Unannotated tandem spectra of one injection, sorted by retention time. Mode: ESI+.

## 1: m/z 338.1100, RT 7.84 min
178.010 ... 28
184.877 ... 29
189.004 ... 21
198.048 ... 21
201.849 ... 27
227.122 ... 22
296.150 ... 53
319.304 ... 26
336.285 ... 27
336.322 ... 24
338.107 ... 100

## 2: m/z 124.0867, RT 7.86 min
116.974 ... 3
124.087 ... 100

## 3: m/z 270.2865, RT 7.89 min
88.073 ... 62
150.064 ... 100
184.000 ... 88
227.057 ... 81
230.144 ... 62
231.120 ... 62

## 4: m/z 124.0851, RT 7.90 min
116.968 ... 2
124.086 ... 100

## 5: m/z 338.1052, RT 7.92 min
100.940 ... 9
134.999 ... 12
147.016 ... 9
209.078 ... 13
223.036 ... 26
224.970 ... 16
244.839 ... 9
276.833 ... 9
277.086 ... 13
278.900 ... 12
319.880 ... 15
336.155 ... 14
336.235 ... 10
338.103 ... 100

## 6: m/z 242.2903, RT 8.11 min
105.027 ... 100
136.121 ... 88
157.064 ... 100
184.891 ... 77
185.118 ... 73
223.039 ... 62

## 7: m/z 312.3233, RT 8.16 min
162.113 ... 6
162.913 ... 8
165.124 ... 9
184.879 ... 7
185.891 ... 8
195.139 ... 6
219.868 ... 6
242.836 ... 5
247.248 ... 8
254.882 ... 8
279.124 ... 11
295.306 ... 5
312.325 ... 100

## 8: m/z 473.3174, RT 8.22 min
155.031 ... 9
162.903 ... 8
169.019 ... 7
173.038 ... 9
229.102 ... 7
249.068 ... 69
250.070 ... 18
284.818 ... 7
305.127 ... 47
306.131 ... 9
337.103 ... 6
361.193 ... 96
362.194 ... 28
417.255 ... 52
418.258 ... 22
424.726 ... 8
471.327 ... 24
473.321 ... 100

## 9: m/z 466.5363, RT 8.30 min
81.032 ... 6
133.101 ... 5
189.087 ... 10
222.883 ... 5
242.281 ... 9
252.867 ... 5
294.306 ... 5
295.138 ... 6
296.991 ... 6
312.837 ... 8
325.793 ... 5
341.308 ... 5
349.203 ... 9
376.824 ... 5
408.464 ... 7
453.250 ... 6
464.310 ... 6
466.537 ... 100

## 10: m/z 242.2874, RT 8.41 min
85.102 ... 7
158.928 ... 4
170.995 ... 5
183.857 ... 5
184.893 ... 12
200.090 ... 5
242.285 ... 100

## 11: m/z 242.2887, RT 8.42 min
112.050 ... 56
137.126 ... 49
184.897 ... 100
185.886 ... 28

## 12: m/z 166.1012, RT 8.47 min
84.044 ... 5
85.037 ... 6
107.058 ... 11
118.954 ... 5
123.094 ... 7
124.086 ... 82
125.069 ... 6
126.072 ... 5
148.084 ... 6
166.098 ... 100

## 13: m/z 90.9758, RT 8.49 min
88.009 ... 100

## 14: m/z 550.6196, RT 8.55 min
152.144 ... 2
173.118 ... 2
185.160 ... 2
190.898 ... 2
215.015 ... 2
282.219 ... 2
282.270 ... 3
286.864 ... 3
296.258 ... 4
298.345 ... 7
367.095 ... 2
384.740 ... 4
509.311 ... 2
529.491 ... 3
548.060 ... 4
548.477 ... 3
548.767 ... 2
550.628 ... 100

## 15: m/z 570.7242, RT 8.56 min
81.028 ... 19
87.044 ... 10
140.058 ... 8
157.124 ... 14
184.892 ... 18
236.079 ... 11
244.161 ... 10
247.821 ... 15
282.283 ... 11
286.861 ... 10
300.294 ... 16
327.239 ... 8
551.706 ... 10
562.185 ... 8
567.397 ... 8
568.532 ... 9
568.577 ... 9
570.720 ... 100

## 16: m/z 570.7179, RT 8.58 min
161.130 ... 4
184.892 ... 4
185.893 ... 4
186.130 ... 9
211.046 ... 8
215.139 ... 5
233.916 ... 8
244.163 ... 9
266.980 ... 5
270.838 ... 4
285.249 ... 5
364.263 ... 4
403.269 ... 4
505.660 ... 5
545.361 ... 5
568.568 ... 6
569.080 ... 4
570.721 ... 100

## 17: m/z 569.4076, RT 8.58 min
117.091 ... 61
125.140 ... 70
184.888 ... 74
186.117 ... 67
207.103 ... 61
209.034 ... 63
213.114 ... 83
245.162 ... 100
255.155 ... 76
270.290 ... 72
275.072 ... 72
280.265 ... 70
282.279 ... 65
310.292 ... 65
401.237 ... 74
447.711 ... 91
545.366 ... 74
566.455 ... 91

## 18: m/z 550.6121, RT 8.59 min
104.107 ... 21
112.074 ... 24
117.088 ... 26
148.010 ... 25
190.906 ... 37
271.873 ... 23
295.262 ... 25
298.343 ... 100
299.346 ... 24
300.355 ... 26
327.077 ... 24
330.060 ... 19
343.773 ... 20
377.930 ... 24
412.206 ... 23
502.787 ... 21
506.672 ... 25
547.640 ... 23

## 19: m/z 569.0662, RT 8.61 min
81.031 ... 100
117.090 ... 57
141.087 ... 47
184.886 ... 56
215.143 ... 63
247.827 ... 60
273.175 ... 48
282.267 ... 61
283.284 ... 65
284.815 ... 47
310.312 ... 63
352.807 ... 77
429.301 ... 47
517.172 ... 43
545.858 ... 43
554.383 ... 48
558.890 ... 45
566.575 ... 43

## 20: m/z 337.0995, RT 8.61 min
85.098 ... 3
86.091 ... 4
122.081 ... 4
138.062 ... 4
200.865 ... 3
204.880 ... 4
220.863 ... 4
237.108 ... 4
244.886 ... 4
273.133 ... 6
274.844 ... 4
278.179 ... 3
282.278 ... 4
321.322 ... 6
335.306 ... 6
335.356 ... 4
337.103 ... 100

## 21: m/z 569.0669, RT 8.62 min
81.030 ... 100
117.092 ... 82
184.886 ... 32
186.121 ... 32
215.145 ... 28
233.171 ... 47
235.130 ... 28
247.828 ... 81
282.275 ... 34
284.805 ... 40
311.313 ... 45
313.198 ... 43
328.184 ... 25
329.192 ... 28
331.208 ... 25
352.798 ... 34
371.241 ... 29
566.555 ... 32

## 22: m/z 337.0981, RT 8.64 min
123.081 ... 36
140.975 ... 29
152.005 ... 33
162.907 ... 23
169.032 ... 100
184.884 ... 34
197.080 ... 33
242.848 ... 23
265.179 ... 30
271.208 ... 24
290.893 ... 30
293.979 ... 29
308.900 ... 39
321.303 ... 33
331.987 ... 37

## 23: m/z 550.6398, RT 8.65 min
77.058 ... 40
90.976 ... 23
100.081 ... 24
117.090 ... 63
127.076 ... 23
146.110 ... 29
175.143 ... 47
180.003 ... 25
190.900 ... 29
298.312 ... 23
298.346 ... 100
299.355 ... 40
312.259 ... 29
328.129 ... 23
397.032 ... 33
409.870 ... 23
487.299 ... 24
523.359 ... 25

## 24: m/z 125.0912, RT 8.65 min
83.061 ... 100
84.077 ... 33
97.076 ... 43
115.966 ... 48
119.060 ... 44

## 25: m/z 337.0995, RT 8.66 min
90.976 ... 4
111.080 ... 4
140.903 ... 4
168.041 ... 6
170.157 ... 3
176.980 ... 3
191.855 ... 6
198.129 ... 3
253.787 ... 5
294.287 ... 3
313.871 ... 4
335.148 ... 6
335.356 ... 3
337.104 ... 100

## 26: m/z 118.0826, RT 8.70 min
76.933 ... 4
94.938 ... 12
112.949 ... 5
118.086 ... 100

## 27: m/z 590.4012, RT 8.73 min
81.033 ... 6
164.097 ... 5
184.890 ... 5
185.001 ... 5
190.906 ... 5
224.151 ... 5
226.947 ... 5
284.818 ... 15
322.726 ... 5
322.825 ... 5
327.339 ... 6
346.803 ... 5
587.450 ... 5
587.549 ... 100
587.911 ... 6
588.505 ... 7
588.548 ... 36
590.401 ... 66

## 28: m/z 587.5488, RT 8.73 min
80.947 ... 6
85.030 ... 6
184.071 ... 5
184.887 ... 8
190.897 ... 5
215.121 ... 5
215.149 ... 10
249.915 ... 5
283.261 ... 6
284.814 ... 12
292.979 ... 6
338.327 ... 6
352.898 ... 9
482.772 ... 6
528.991 ... 8
557.089 ... 6
579.992 ... 5
587.548 ... 100

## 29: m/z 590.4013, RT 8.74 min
81.030 ... 3
117.090 ... 9
139.049 ... 3
186.125 ... 4
190.911 ... 3
218.918 ... 3
233.171 ... 4
267.161 ... 3
283.821 ... 3
300.137 ... 3
302.232 ... 3
332.335 ... 3
352.806 ... 4
384.738 ... 4
400.260 ... 3
587.550 ... 100
588.550 ... 34
590.399 ... 98

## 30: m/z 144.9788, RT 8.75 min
103.956 ... 3
104.043 ... 6
121.966 ... 100
123.968 ... 3
131.962 ... 13
143.081 ... 2
144.982 ... 36

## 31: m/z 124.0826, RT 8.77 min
82.064 ... 1
83.061 ... 2
84.054 ... 1
106.053 ... 1
107.061 ... 2
116.968 ... 1
124.086 ... 100

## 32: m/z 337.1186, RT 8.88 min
81.035 ... 71
163.866 ... 100
169.033 ... 68
173.105 ... 76
203.059 ... 79
258.847 ... 53
296.265 ... 56
311.179 ... 71
322.305 ... 59
332.105 ... 62
335.166 ... 76
335.215 ... 47

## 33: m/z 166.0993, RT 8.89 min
80.940 ... 2
108.064 ... 2
109.002 ... 5
118.063 ... 2
120.078 ... 3
123.093 ... 4
124.063 ... 5
124.087 ... 62
125.085 ... 6
126.097 ... 3
147.090 ... 3
148.087 ... 2
149.072 ... 2
149.091 ... 3
166.097 ... 100

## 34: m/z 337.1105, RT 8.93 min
80.948 ... 3
152.005 ... 3
163.149 ... 3
168.045 ... 4
169.030 ... 4
172.013 ... 4
185.892 ... 3
196.861 ... 3
203.062 ... 3
209.093 ... 2
228.091 ... 3
233.011 ... 2
267.159 ... 3
291.874 ... 3
327.246 ... 3
335.194 ... 5
337.106 ... 100

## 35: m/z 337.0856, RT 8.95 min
123.107 ... 53
150.063 ... 53
169.033 ... 100
181.124 ... 95
198.187 ... 71
200.946 ... 50
212.178 ... 45
213.004 ... 50
225.128 ... 47
266.987 ... 71
290.218 ... 71
308.909 ... 68
335.185 ... 100
335.219 ... 82

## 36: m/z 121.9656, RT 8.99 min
82.057 ... 9
121.965 ... 100

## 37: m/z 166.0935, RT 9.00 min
83.061 ... 7
97.074 ... 6
107.060 ... 7
123.858 ... 7
124.086 ... 100
124.963 ... 5
148.083 ... 7
149.071 ... 15
150.055 ... 5

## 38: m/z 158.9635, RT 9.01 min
90.975 ... 100
98.094 ... 9
135.971 ... 11
157.086 ... 9

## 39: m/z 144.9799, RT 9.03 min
85.040 ... 3
103.959 ... 2
117.961 ... 2
121.966 ... 100
123.962 ... 4
131.944 ... 2
131.961 ... 10
144.981 ... 22

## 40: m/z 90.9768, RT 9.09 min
88.005 ... 100
89.004 ... 52

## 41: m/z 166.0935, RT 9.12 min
84.054 ... 4
108.981 ... 3
120.087 ... 3
124.086 ... 100
125.071 ... 14
135.089 ... 2
137.114 ... 5
148.083 ... 4
149.105 ... 4

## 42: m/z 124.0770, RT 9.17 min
83.061 ... 100
84.042 ... 23
107.060 ... 53
115.964 ... 60

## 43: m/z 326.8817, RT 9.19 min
90.976 ... 97
116.973 ... 10
125.083 ... 7
134.999 ... 7
149.134 ... 6
158.941 ... 5
158.965 ... 100
184.892 ... 7
186.205 ... 6
212.077 ... 6
243.875 ... 7
258.889 ... 7
275.912 ... 5
281.891 ... 6
286.301 ... 7
286.999 ... 6
307.292 ... 7
325.250 ... 6

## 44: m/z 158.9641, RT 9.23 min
90.976 ... 100
119.085 ... 10
135.971 ... 5

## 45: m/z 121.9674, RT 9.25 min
79.996 ... 10
121.967 ... 100

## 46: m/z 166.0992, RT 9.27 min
84.046 ... 11
85.075 ... 5
104.029 ... 5
120.078 ... 5
124.086 ... 94
124.149 ... 4
125.090 ... 17
146.150 ... 3
147.092 ... 5
149.059 ... 5
149.087 ... 6
166.097 ... 100

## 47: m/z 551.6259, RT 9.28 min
80.947 ... 4
87.996 ... 4
111.114 ... 3
157.027 ... 2
212.052 ... 3
217.045 ... 2
226.953 ... 3
229.141 ... 3
243.948 ... 2
296.325 ... 6
298.346 ... 16
319.367 ... 4
370.008 ... 3
381.202 ... 4
534.986 ... 3
548.628 ... 2
549.083 ... 3
551.633 ... 100

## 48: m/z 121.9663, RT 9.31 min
121.089 ... 10
121.938 ... 14
121.965 ... 100
122.060 ... 11
122.095 ... 71

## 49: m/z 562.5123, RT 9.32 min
90.974 ... 15
158.960 ... 26
184.890 ... 15
226.950 ... 100
264.269 ... 16
265.272 ... 12
281.293 ... 16
282.279 ... 12
310.309 ... 19
352.807 ... 20
396.965 ... 13
544.507 ... 36
546.513 ... 14
559.385 ... 36
559.522 ... 61
559.867 ... 17
560.382 ... 18
560.511 ... 17

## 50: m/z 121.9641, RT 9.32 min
98.951 ... 8
116.973 ... 12
121.965 ... 100

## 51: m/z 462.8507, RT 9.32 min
90.977 ... 32
148.010 ... 15
158.964 ... 56
159.971 ... 9
172.998 ... 8
195.972 ... 8
225.042 ... 7
226.950 ... 100
230.986 ... 9
233.026 ... 8
284.808 ... 10
299.156 ... 7
326.869 ... 12
347.784 ... 9
352.801 ... 12
404.292 ... 10
415.221 ... 8
421.291 ... 9

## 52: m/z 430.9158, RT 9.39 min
78.056 ... 8
80.942 ... 12
82.945 ... 14
90.974 ... 19
149.097 ... 11
158.966 ... 26
191.905 ... 8
199.140 ... 7
206.890 ... 8
222.032 ... 9
226.950 ... 100
227.952 ... 8
296.007 ... 7
390.174 ... 8
428.319 ... 17
429.288 ... 32
429.325 ... 21
429.361 ... 15

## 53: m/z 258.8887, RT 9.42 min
90.977 ... 100
104.009 ... 11
120.991 ... 8
148.898 ... 7
189.057 ... 8
217.135 ... 5
223.104 ... 5
231.010 ... 5
235.892 ... 5
242.139 ... 4
253.888 ... 7
257.144 ... 8

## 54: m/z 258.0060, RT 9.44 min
90.976 ... 100
107.060 ... 5
174.111 ... 10
188.914 ... 6
190.014 ... 8
190.903 ... 7
216.110 ... 6
220.164 ... 6
233.875 ... 5
233.903 ... 6
256.272 ... 5

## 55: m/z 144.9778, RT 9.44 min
85.038 ... 2
117.974 ... 1
118.965 ... 2
119.970 ... 2
121.942 ... 3
121.966 ... 100
122.967 ... 2
123.965 ... 2
131.962 ... 11
133.964 ... 2

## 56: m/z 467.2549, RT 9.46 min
83.081 ... 54
87.979 ... 50
121.059 ... 48
158.964 ... 89
192.961 ... 41
211.091 ... 54
238.108 ... 45
281.798 ... 41
315.161 ... 43
317.231 ... 100
353.992 ... 46
379.029 ... 46
381.191 ... 46
425.196 ... 52
434.415 ... 43
439.249 ... 48
464.529 ... 61
465.240 ... 75

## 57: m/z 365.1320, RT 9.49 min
90.974 ... 21
158.962 ... 4
181.074 ... 4
183.038 ... 6
184.886 ... 7
191.071 ... 5
199.114 ... 5
206.131 ... 6
212.197 ... 4
226.949 ... 14
251.081 ... 5
283.120 ... 7
297.683 ... 6
306.184 ... 4
307.054 ... 5
321.053 ... 5
363.114 ... 6
365.137 ... 100

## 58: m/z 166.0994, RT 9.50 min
82.019 ... 4
82.943 ... 3
85.038 ... 4
107.056 ... 6
120.082 ... 4
124.058 ... 8
124.086 ... 100
125.074 ... 15
125.106 ... 4
138.107 ... 4
139.982 ... 5
147.091 ... 3
148.089 ... 8
149.094 ... 4
150.090 ... 7
166.098 ... 81

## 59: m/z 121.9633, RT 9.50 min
116.976 ... 80
120.082 ... 100

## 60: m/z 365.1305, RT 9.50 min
90.976 ... 100
121.070 ... 19
132.990 ... 23
135.118 ... 18
158.964 ... 94
184.863 ... 16
184.886 ... 28
226.954 ... 25
252.883 ... 21
264.137 ... 30
272.160 ... 21
277.170 ... 20
279.126 ... 33
285.051 ... 13
300.121 ... 16
325.148 ... 21
363.167 ... 61
363.255 ... 25

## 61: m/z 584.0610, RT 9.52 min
132.979 ... 13
189.081 ... 9
216.924 ... 15
227.019 ... 9
234.024 ... 10
241.830 ... 9
246.945 ... 9
293.973 ... 9
317.880 ... 12
370.884 ... 9
429.302 ... 9
472.830 ... 10
487.326 ... 17
535.911 ... 10
544.514 ... 10
582.366 ... 35
582.504 ... 16
584.067 ... 100

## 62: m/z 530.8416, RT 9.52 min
90.977 ... 27
158.958 ... 12
158.976 ... 11
169.041 ... 7
195.084 ... 11
196.067 ... 7
213.978 ... 6
226.952 ... 100
304.981 ... 7
319.051 ... 7
343.136 ... 7
393.009 ... 7
437.236 ... 11
460.972 ... 8
473.227 ... 7
487.277 ... 10
527.548 ... 7
527.642 ... 8

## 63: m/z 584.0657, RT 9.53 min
80.953 ... 22
99.082 ... 12
158.968 ... 12
190.027 ... 17
195.974 ... 16
215.144 ... 15
216.919 ... 12
226.945 ... 22
331.079 ... 13
352.885 ... 16
399.927 ... 19
449.791 ... 12
467.939 ... 12
494.896 ... 15
560.827 ... 13
582.293 ... 14
582.367 ... 51
584.059 ... 100

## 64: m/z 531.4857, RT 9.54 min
82.951 ... 10
90.976 ... 28
140.039 ... 7
151.114 ... 6
158.964 ... 76
170.030 ... 12
179.100 ... 6
197.072 ... 7
226.904 ... 7
226.951 ... 79
249.082 ... 9
262.825 ... 6
270.718 ... 9
330.244 ... 6
333.334 ... 6
460.989 ... 7
474.067 ... 9
531.485 ... 100

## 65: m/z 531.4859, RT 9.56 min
80.942 ... 2
90.977 ... 12
158.940 ... 3
158.963 ... 13
190.022 ... 5
191.018 ... 4
223.952 ... 3
226.952 ... 64
229.963 ... 2
292.087 ... 3
294.943 ... 2
296.993 ... 3
325.210 ... 3
340.257 ... 3
362.930 ... 3
503.019 ... 2
529.560 ... 5
531.485 ... 100

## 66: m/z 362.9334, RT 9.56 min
90.977 ... 47
108.987 ... 7
109.062 ... 6
126.024 ... 7
129.991 ... 8
137.102 ... 12
158.964 ... 91
162.998 ... 7
179.073 ... 12
226.950 ... 100
227.051 ... 7
251.085 ... 9
259.163 ... 8
297.114 ... 8
305.247 ... 9
361.152 ... 20
361.220 ... 10
361.361 ... 9

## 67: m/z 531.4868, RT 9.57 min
90.976 ... 5
158.963 ... 2
176.074 ... 1
184.887 ... 1
226.951 ... 20
227.006 ... 1
234.147 ... 1
269.328 ... 1
284.809 ... 1
287.070 ... 1
296.904 ... 1
311.954 ... 1
317.866 ... 1
362.934 ... 1
469.799 ... 1
507.854 ... 1
529.429 ... 1
531.487 ... 100

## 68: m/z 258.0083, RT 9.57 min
90.977 ... 100
105.004 ... 5
108.988 ... 6
150.105 ... 6
163.093 ... 6
191.011 ... 6
256.245 ... 5

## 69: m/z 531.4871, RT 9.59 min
88.060 ... 1
90.975 ... 4
140.061 ... 1
158.965 ... 4
167.073 ... 1
170.017 ... 1
192.866 ... 1
200.945 ... 1
226.953 ... 22
227.950 ... 1
294.933 ... 1
358.217 ... 1
362.927 ... 2
486.261 ... 1
495.527 ... 1
529.421 ... 1
529.453 ... 1
531.486 ... 100

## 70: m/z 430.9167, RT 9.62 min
80.946 ... 4
90.974 ... 14
158.965 ... 15
190.906 ... 5
192.888 ... 4
195.963 ... 4
218.915 ... 4
226.950 ... 100
227.956 ... 5
233.032 ... 7
262.986 ... 5
290.132 ... 6
301.000 ... 4
351.149 ... 4
362.932 ... 5
428.238 ... 5
428.293 ... 6
429.281 ... 11

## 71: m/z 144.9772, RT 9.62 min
85.084 ... 1
103.954 ... 2
104.042 ... 2
119.971 ... 1
121.965 ... 100
122.958 ... 1
123.960 ... 1
129.028 ... 1
131.961 ... 12
132.962 ... 2
133.956 ... 1
144.981 ... 25

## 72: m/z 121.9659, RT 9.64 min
83.064 ... 5
119.009 ... 7
121.966 ... 100

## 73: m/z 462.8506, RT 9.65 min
90.976 ... 51
101.071 ... 8
158.962 ... 100
170.033 ... 17
226.953 ... 100
227.903 ... 10
227.948 ... 11
239.152 ... 8
257.064 ... 10
324.891 ... 7
326.034 ... 7
337.062 ... 7
348.937 ... 7
359.879 ... 7
397.218 ... 7
414.955 ... 12
448.827 ... 7
460.159 ... 7

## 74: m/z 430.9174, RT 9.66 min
90.976 ... 54
158.965 ... 23
165.087 ... 6
169.034 ... 5
192.875 ... 5
192.901 ... 6
209.120 ... 6
226.951 ... 100
227.948 ... 15
261.145 ... 6
274.969 ... 5
288.152 ... 6
299.146 ... 6
301.209 ... 6
427.186 ... 5
428.320 ... 8
429.254 ... 6
429.280 ... 7

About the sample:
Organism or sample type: Homo sapiens
Acquired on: impact
Time: day 6
Clinical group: healthy
Material: feces
Method: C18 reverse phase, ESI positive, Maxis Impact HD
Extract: ethanol-water (9:1)
Study: Malawi Legume Study
Accession: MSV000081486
